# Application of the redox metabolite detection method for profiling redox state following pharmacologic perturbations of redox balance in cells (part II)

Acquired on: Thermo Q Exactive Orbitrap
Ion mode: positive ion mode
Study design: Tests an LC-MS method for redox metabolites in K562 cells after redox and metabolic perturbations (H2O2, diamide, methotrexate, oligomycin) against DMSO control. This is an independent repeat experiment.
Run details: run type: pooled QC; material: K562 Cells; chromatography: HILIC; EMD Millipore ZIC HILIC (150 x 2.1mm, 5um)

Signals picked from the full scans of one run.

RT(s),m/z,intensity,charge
413,282.083,4.7e5,-
413,115.123,3.4e5,-
413,194.118,2.4e5,-
413,273.048,2.3e5,-
413,144.102,2.0e5,-
413,352.171,2.0e5,-
413,186.076,1.5e5,-
413,244.190,1.5e5,-
413,235.092,1.4e5,-
413,789.618,1.3e5,-
413,146.027,1.2e5,-
413,234.185,1.1e5,-
413,294.054,1.1e5,-
413,212.106,8.2e4,-
413,152.128,8.0e4,-
413,360.362,7.8e4,-
413,239.100,7.6e4,-
413,759.571,7.6e4,-
413,102.091,7.5e4,-
413,218.139,7.5e4,-
413,575.129,7.0e4,-
415,244.079,4.8e5,1
415,356.218,3.8e5,1
415,77.091,3.6e5,-
415,288.203,2.5e5,-
415,411.285,2.1e5,-
415,119.083,2.0e5,-
415,176.038,1.5e5,-
415,222.108,1.3e5,-
415,314.138,1.3e5,-
415,118.052,1.1e5,-
415,238.086,1.1e5,-
415,374.213,1.1e5,-
415,270.058,1.0e5,-
415,180.087,9.8e4,-
415,158.027,9.7e4,-
415,261.242,9.7e4,-
415,177.113,9.5e4,-
415,226.026,8.5e4,-
415,214.099,8.2e4,-
